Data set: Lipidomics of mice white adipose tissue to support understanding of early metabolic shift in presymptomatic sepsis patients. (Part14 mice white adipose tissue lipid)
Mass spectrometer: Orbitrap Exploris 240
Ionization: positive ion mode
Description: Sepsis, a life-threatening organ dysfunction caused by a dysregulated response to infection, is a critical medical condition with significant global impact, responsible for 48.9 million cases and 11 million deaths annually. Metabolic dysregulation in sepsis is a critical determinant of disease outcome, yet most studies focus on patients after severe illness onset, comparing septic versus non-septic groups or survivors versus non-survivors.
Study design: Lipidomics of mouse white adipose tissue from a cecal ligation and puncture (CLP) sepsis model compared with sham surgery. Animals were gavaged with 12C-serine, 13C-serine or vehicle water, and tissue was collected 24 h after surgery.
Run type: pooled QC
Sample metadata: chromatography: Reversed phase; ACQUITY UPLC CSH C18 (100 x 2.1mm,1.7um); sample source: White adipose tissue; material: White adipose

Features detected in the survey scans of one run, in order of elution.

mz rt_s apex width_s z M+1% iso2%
808.585 490 7.4e6 10 1 47 -
749.151 490 7.1e5 7 - - -
727.143 490 6.8e5 6 - - -
720.550 490 5.8e5 6 - - -
876.159 491 3.9e6 9 1 53 21
782.569 491 7.0e5 11 - - -
702.212 492 1.9e6 13 - - -
738.504 492 8.7e5 7 - - -
893.255 492 5.9e5 6 - - -
1220.199 493 2.7e6 10 1 105 104
868.245 493 1.1e6 8 - - -
750.534 494 3.3e6 9 1 18 -
724.528 494 1.4e6 8 1 44 18
1164.137 494 4.6e6 8 1 107 -
770.509 494 1.3e6 8 - - -
1192.167 494 1.2e6 7 1 101 -
629.195 494 8.6e5 85 - - -
741.195 495 7.1e6 8 1 71 53
986.220 495 1.5e6 16 - - -
988.216 495 1.1e6 18 1 68 -
1207.183 495 6.4e5 6 1 71 66
941.284 495 6.1e5 9 - - -
1000.272 495 5.9e5 7 - - -
1104.170 496 3.5e6 10 1 97 -
669.155 496 7.1e5 6 - - -
1106.170 496 3.9e6 8 1 59 42
797.162 496 1.2e6 8 1 64 49
781.187 496 1.1e6 8 1 72 56
598.496 496 7.0e5 9 - - -
771.512 496 6.8e5 8 - - -
804.265 497 4.9e6 8 1 73 57
722.273 497 5.9e5 8 - - -
1161.234 498 1.1e6 9 1 107 64
832.295 498 8.0e5 6 1 78 53
999.290 498 6.7e5 5 - - -
596.489 498 7.4e6 8 1 40 -
638.536 498 1.5e6 8 1 50 16
967.283 498 1.3e6 7 - - -
987.219 498 1.3e6 16 - - -
1160.233 498 9.2e5 9 - - -
601.444 499 3.2e6 8 1 47 14
617.418 499 2.8e6 8 1 38 15
624.520 499 2.5e6 8 1 42 -
652.551 499 2.4e6 8 1 43 14
966.282 499 1.3e6 7 - - -
439.414 499 8.6e5 8 1 37 -
984.236 500 7.8e5 13 1 96 -
804.226 501 9.0e5 10 1 80 59
968.259 501 2.1e6 10 1 90 85
728.266 502 9.5e5 7 1 66 49
940.229 503 1.4e6 9 - - -
941.230 503 1.4e6 8 1 72 42
866.229 503 5.9e5 10 - - -
852.250 503 2.3e6 15 - - -
836.197 504 2.0e6 12 - - -
611.465 505 4.4e6 9 1 42 8
627.439 505 2.9e6 9 1 40 13
838.197 505 1.4e6 13 1 52 -
634.541 505 1.3e6 8 1 45 -
794.605 505 1.2e6 12 1 46 -
864.230 505 8.8e5 8 1 73 -
834.601 505 6.3e5 14 - - -
648.556 505 6.1e5 7 1 54 -
661.480 505 6.1e5 9 1 39 -
718.574 505 3.8e6 23 1 46 -
796.584 505 3.1e6 9 1 49 17
656.525 505 1.2e6 9 1 47 11
792.591 506 1.6e6 15 1 51 -
814.559 506 7.8e5 11 1 49 -
837.199 507 1.6e6 13 - - -
764.520 507 6.9e5 9 1 54 -
772.585 508 3.9e6 12 - - -
1028.224 508 7.6e5 7 - - -
702.212 509 1.2e6 5 1 72 56
1029.227 509 8.1e5 7 1 81 55
627.604 509 6.4e5 7 1 39 -
972.165 509 5.7e5 8 1 92 75
536.504 509 3.8e6 8 1 39 9
554.514 509 2.8e6 7 1 43 10
774.544 509 1.9e6 11 1 54 18
576.496 509 1.9e6 7 1 36 8
1044.204 510 1.2e6 9 1 102 96
968.318 510 6.2e5 22 - - -
1062.216 511 7.4e5 20 1 92 97
648.497 512 6.6e5 9 1 33 -
596.169 513 2.8e6 7 1 56 40
724.528 517 9.5e5 11 1 45 19
742.575 517 1.9e6 13 1 44 -
768.590 518 5.3e6 11 1 53 15
750.543 520 1.4e6 11 1 46 -
1010.216 521 4.9e6 9 1 94 86
852.232 521 2.8e6 11 1 75 67
996.201 521 2.5e6 9 1 91 81
716.523 521 1.5e6 9 1 46 16
975.083 521 1.0e6 9 1 85 91
982.185 521 5.4e6 9 1 87 76
910.218 521 3.4e6 12 1 79 72
875.182 521 2.1e6 9 - - -
876.183 521 1.9e6 9 1 84 49
1074.287 523 2.1e6 10 1 106 100
728.266 523 1.7e6 11 1 68 53
938.247 523 1.1e6 9 1 77 72
880.261 524 1.5e6 10 1 72 68
772.585 527 6.9e6 13 1 51 13
674.513 527 4.7e6 11 1 41 12
760.201 529 2.1e6 9 1 75 56
766.538 529 8.1e5 10 - - -
794.606 530 3.1e6 13 1 53 -
1148.305 530 1.2e6 9 - - -
1149.306 530 1.5e6 10 1 94 64
968.256 533 8.5e5 6 1 85 80
688.588 533 7.0e5 8 1 55 -
674.572 534 4.1e6 7 1 48 12
912.198 534 1.2e6 5 1 79 69
984.238 534 8.3e5 14 - - -
1160.233 534 7.7e6 10 - - -
1146.216 534 1.8e6 10 1 101 98
615.498 534 1.7e6 8 1 46 11
1251.971 534 1.4e6 7 1 97 43
985.238 534 9.2e5 12 1 97 -
1137.195 534 8.1e5 10 1 45 15
1150.214 534 7.4e5 10 1 69 26
1110.171 535 1.7e6 12 - - -
798.599 536 1.0e6 14 1 45 -
762.476 536 5.8e5 10 1 51 -
746.510 536 1.6e6 10 1 48 14
656.525 536 1.1e6 9 1 46 -
1166.228 536 8.2e5 10 - - -
661.481 536 7.7e5 8 1 45 -
1111.174 537 6.5e5 12 - - -
1132.201 538 3.8e6 10 1 108 -
1130.186 538 6.6e5 7 1 111 -
744.590 540 4.8e6 11 1 51 11
704.211 540 8.2e5 48 - - -
931.201 541 1.0e6 8 - - -
982.312 542 4.0e6 9 1 84 77
968.296 542 2.0e6 8 1 91 81
932.200 542 1.1e6 8 1 87 58
1075.291 542 1.1e6 10 - - -
886.342 542 1.1e6 8 1 77 68
714.250 542 4.9e6 8 1 69 51
1048.201 542 3.7e6 14 1 46 -
910.222 542 2.7e6 11 1 86 -
909.227 542 2.0e6 9 - - -
801.162 542 1.7e6 9 1 72 64
908.239 542 1.4e6 8 - - -
947.179 542 1.0e6 9 1 86 83
1074.290 542 9.1e5 10 - - -
1086.250 542 7.3e5 13 1 102 97
956.153 542 6.4e5 12 - - -
482.457 542 5.9e5 8 1 36 -
954.281 544 5.3e6 8 1 91 79
1072.234 544 2.3e6 13 1 96 90
524.504 544 1.6e6 8 1 39 -
1076.293 544 9.4e5 11 1 71 51
754.538 544 8.4e5 9 1 49 -
1050.203 544 7.5e5 14 - - -
912.219 545 1.6e6 11 1 58 31
461.435 545 1.2e6 8 1 33 9
538.519 545 8.9e5 9 - - -
501.428 545 6.0e5 8 1 43 -
1047.202 546 6.3e6 14 - - -
479.446 546 2.8e6 8 1 33 7
752.552 546 8.1e5 16 - - -
552.535 546 1.2e6 8 1 38 -
750.543 547 5.3e6 16 - - -
1100.267 548 2.4e6 14 1 104 100
756.551 548 1.8e6 10 1 44 -
751.547 549 2.5e6 16 - - -
490.426 550 7.6e5 9 1 31 -
637.480 551 1.2e6 9 - - -
792.592 551 7.8e5 10 1 43 -
653.454 551 6.8e5 11 1 53 16
770.605 552 1.1e6 17 1 48 -
922.218 552 7.7e5 9 - - -
840.575 552 7.3e5 12 1 60 18
546.488 552 5.8e5 9 1 42 -
950.249 553 1.1e6 9 1 84 77
923.219 554 6.2e5 8 1 78 54
594.244 555 5.6e6 9 1 56 35
820.205 559 1.0e6 9 1 83 64
1215.747 559 6.5e5 7 1 81 40
654.211 559 1.2e6 10 1 61 45
1194.818 559 1.1e6 8 1 67 37
561.449 559 6.9e5 7 1 39 -
730.574 560 1.6e6 10 1 50 -
760.239 561 2.9e6 11 1 68 51
706.573 563 9.5e5 8 1 50 -
758.624 563 7.5e5 9 - - -
700.528 563 7.0e6 9 1 39 12
891.284 563 8.0e5 8 - - -
890.280 563 7.9e5 10 - - -
1159.848 564 1.6e6 8 2 79 -
702.213 564 1.6e6 97 - - -
845.539 564 1.3e6 12 1 35 -
1151.369 564 1.3e6 7 - - -
742.540 564 9.0e5 9 - - -
1460.105 564 7.3e5 4 1 100 -
854.247 564 6.3e5 35 - - -
1149.309 564 6.0e5 6 - - -
